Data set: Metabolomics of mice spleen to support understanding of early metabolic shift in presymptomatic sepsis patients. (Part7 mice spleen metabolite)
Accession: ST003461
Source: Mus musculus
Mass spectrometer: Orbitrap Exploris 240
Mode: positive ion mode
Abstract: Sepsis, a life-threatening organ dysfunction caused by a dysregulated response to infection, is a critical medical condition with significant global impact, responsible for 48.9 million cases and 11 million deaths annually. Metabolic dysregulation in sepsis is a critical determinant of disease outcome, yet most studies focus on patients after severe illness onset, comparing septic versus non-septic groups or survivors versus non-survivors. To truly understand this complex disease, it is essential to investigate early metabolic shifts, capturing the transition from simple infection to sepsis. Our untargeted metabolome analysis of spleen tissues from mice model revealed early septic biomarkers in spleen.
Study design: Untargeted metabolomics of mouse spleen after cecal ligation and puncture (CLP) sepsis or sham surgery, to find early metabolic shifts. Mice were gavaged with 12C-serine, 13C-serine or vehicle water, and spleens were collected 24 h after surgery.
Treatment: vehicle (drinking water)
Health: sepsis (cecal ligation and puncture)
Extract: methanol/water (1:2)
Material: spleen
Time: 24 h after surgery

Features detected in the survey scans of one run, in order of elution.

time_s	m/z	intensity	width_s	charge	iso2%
403	520.333	2.5e6	3	1	-
403	275.160	2.2e6	3	-	-
403	664.105	2.2e6	3	-	-
403	664.359	1.2e6	2	-	-
403	527.314	8.2e5	3	2	-
403	419.209	7.6e5	3	-	-
403	884.804	6.3e5	3	3	-
403	628.663	4.6e5	2	3	-
403	617.330	4.0e5	5	2	-
403	617.580	3.9e5	3	-	-
403	861.512	3.7e5	3	2	-
403	799.675	3.4e5	5	-	-
403	473.311	3.2e5	3	2	-
403	799.423	3.0e5	5	2	-
403	73.065	2.9e5	5	-	-
404	582.786	1.8e6	5	2	-
404	309.181	1.7e6	4	1	-
404	237.123	1.0e6	3	-	-
404	817.434	7.3e5	3	2	-
404	453.282	6.2e5	3	-	-
404	817.684	6.2e5	3	-	-
404	259.105	5.6e5	3	-	-
404	186.149	5.2e5	3	-	-
404	612.697	4.8e5	3	-	-
404	229.154	4.4e5	3	-	-
404	786.347	4.0e5	6	3	-
404	429.271	3.4e5	3	-	-
404	654.349	3.4e5	3	-	-
404	331.163	3.3e5	3	-	-
405	407.265	2.2e6	4	1	-
405	400.184	1.5e6	3	1	-
405	649.380	1.3e6	3	2	-
405	283.126	8.9e5	3	-	-
405	492.318	6.0e5	2	-	-
405	357.214	5.3e5	5	2	-
405	435.272	4.9e5	3	-	-
405	206.154	4.5e5	3	-	-
405	367.732	3.9e5	4	2	-
405	558.258	3.2e5	3	-	-
405	306.191	3.2e5	3	-	-
405	713.422	3.0e5	3	1	-
405	243.170	3.1e6	3	1	-
405	490.246	1.6e6	3	2	-
405	273.121	9.8e5	3	-	-
405	340.259	5.7e5	3	-	-
405	302.149	5.3e5	3	-	-
405	322.176	5.1e5	3	-	-
405	164.074	4.5e5	3	-	-
405	781.421	4.0e5	3	-	-
405	706.425	3.0e5	2	-	-
406	490.290	2.0e6	3	2	-
406	301.152	1.5e6	3	-	-
406	180.102	1.1e6	3	-	-
406	331.650	9.9e5	3	-	-
406	773.777	5.6e5	3	3	-
406	662.294	5.5e5	3	-	-
406	158.081	4.6e5	3	-	-
406	166.086	4.2e5	3	-	-
406	534.259	4.0e5	3	-	-
406	310.149	3.7e5	5	-	-
406	618.304	3.4e5	3	-	-
407	605.406	2.3e6	2	2	-
407	528.790	1.8e6	3	2	-
407	309.144	7.9e5	3	-	-
407	291.134	7.6e5	3	-	-
407	275.113	6.8e5	6	-	-
407	362.208	6.6e5	4	1	-
407	425.276	5.1e5	3	-	-
407	403.939	5.0e5	2	3	-
407	574.349	5.0e5	3	3	-
407	465.264	4.8e5	3	-	-
407	233.102	3.8e5	5	-	-
407	315.105	3.7e5	5	-	-
407	379.194	3.5e5	3	-	-
407	444.277	1.9e6	3	2	-
407	564.359	1.9e6	3	1	-
407	333.156	1.2e6	3	-	-
407	355.138	1.0e6	3	1	-
407	707.420	9.6e5	3	2	-
407	413.276	8.2e5	3	-	-
407	587.376	6.1e5	3	-	-
407	414.740	5.7e5	3	2	-
407	471.949	4.8e5	3	3	-
407	796.988	4.8e5	3	2	-
407	435.257	4.5e5	3	-	-
407	474.282	3.5e5	3	-	-
407	812.950	3.0e5	3	-	-
408	401.276	2.3e6	4	1	-
408	572.814	1.9e6	3	2	-
408	527.753	1.5e6	3	2	-
408	483.964	8.7e5	3	3	-
408	347.171	8.3e5	3	-	-
408	423.258	6.7e5	4	-	-
408	193.143	4.3e5	6	-	-
408	385.244	3.5e5	5	-	-
408	394.234	3.0e5	3	-	-
409	352.221	1.9e6	3	1	-
409	299.139	1.3e6	3	-	-
409	387.297	1.2e6	3	-	-
409	213.160	4.9e5	3	-	-
409	199.144	4.7e5	3	-	-
409	725.443	3.9e5	3	-	-
409	427.292	3.0e5	4	-	-
409	415.303	1.9e6	3	1	-
409	660.602	1.3e6	3	2	-
409	295.129	1.1e6	3	-	-
409	660.351	1.0e6	3	2	-
409	496.313	9.2e5	3	-	-
409	679.875	9.2e5	3	2	-
409	340.163	7.0e5	3	-	-
409	880.133	5.3e5	3	3	-
409	683.910	5.1e5	3	2	-
409	612.412	3.4e5	3	-	-
409	772.399	3.0e5	3	-	-
410	249.127	2.7e6	3	-	-
410	608.383	1.2e6	3	-	-
410	350.207	8.7e5	3	-	-
410	132.102	6.6e5	5	-	-
410	573.283	6.4e5	3	-	-
410	433.245	5.5e5	3	1	-
410	372.189	4.7e5	3	-	-
410	595.641	4.4e5	3	3	-
410	730.762	3.8e5	3	3	-
410	271.108	3.7e5	3	-	-
410	727.438	3.2e5	3	-	-
410	688.851	3.0e5	3	2	-
411	579.315	2.4e6	2	-	-
411	905.510	1.7e6	3	2	-
411	316.223	1.5e6	3	-	-
411	523.349	1.5e6	3	1	-
411	210.110	1.4e6	3	-	-
411	466.291	1.2e6	2	-	-
411	605.120	8.8e5	3	-	-
411	761.644	8.6e5	3	-	-
411	317.126	7.9e5	3	-	-
411	639.327	7.3e5	3	2	-
411	120.081	7.3e5	3	-	-
411	338.205	7.2e5	3	-	-
411	605.320	6.8e5	3	-	-
411	188.128	6.4e5	3	-	-
411	379.095	6.1e5	3	-	-
411	604.920	5.5e5	3	-	-
411	761.391	5.5e5	3	2	-
411	487.195	5.1e5	3	-	-
411	769.627	4.5e5	3	2	-
411	185.128	4.2e5	3	-	-
411	605.520	4.1e5	3	-	-
411	611.336	4.1e5	3	3	-
411	504.301	3.9e5	3	-	-
411	453.509	3.5e5	3	-	-
411	84.045	3.1e5	4	-	-
411	152.107	3.0e5	3	-	-
411	555.321	3.0e5	3	-	-
411	67.187	3.0e5	3	-	-
411	290.150	1.3e6	3	-	-
411	709.372	1.2e6	3	2	-
411	302.207	1.0e6	3	-	-
411	500.356	5.4e5	3	-	-
411	324.189	4.6e5	3	-	-
411	702.456	4.3e5	3	-	-
411	153.091	3.3e5	5	-	-
411	351.731	3.3e5	3	-	-
411	232.154	3.1e5	3	-	-
411	769.376	3.1e5	3	-	-
412	342.239	2.5e6	3	1	-
412	709.623	1.5e6	3	2	-
412	155.107	1.1e6	4	-	-
412	692.862	1.1e6	3	2	-
412	487.259	8.8e5	3	2	-
412	692.612	7.9e5	3	2	-
412	359.229	5.6e5	8	-	-
412	675.325	4.1e5	3	2	-
412	945.493	3.8e5	3	3	-
412	923.815	3.4e5	3	-	-
412	923.147	3.1e5	3	1	-
413	172.133	2.1e6	4	1	-
413	226.141	1.0e6	4	-	-
413	652.412	7.8e5	3	-	-
413	831.126	6.6e5	3	3	-
413	623.847	5.0e5	3	-	-
413	326.709	4.8e5	3	-	-
413	481.231	4.7e5	3	-	-
413	173.117	4.6e5	4	-	-
413	488.813	3.6e5	3	-	-
413	109.101	3.5e5	9	-	-
413	623.596	3.1e5	3	2	-
413	316.166	2.9e6	3	-	-
413	773.907	2.8e6	3	2	-
413	774.158	2.6e6	3	-	-
413	773.657	1.6e6	3	1	-
413	619.325	8.7e5	3	-	-
413	619.528	7.8e5	3	-	-
413	564.642	5.6e5	3	3	-
413	619.127	5.2e5	3	-	-
413	619.729	4.2e5	3	-	-
413	846.460	3.7e5	3	2	-
413	619.814	3.5e5	3	2	-
414	267.132	1.9e6	3	-	-
414	200.128	1.4e6	3	-	-
414	352.166	1.2e6	3	-	-
